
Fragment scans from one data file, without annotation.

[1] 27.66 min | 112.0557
65.0386 13
92.0494 145
112.0556 999
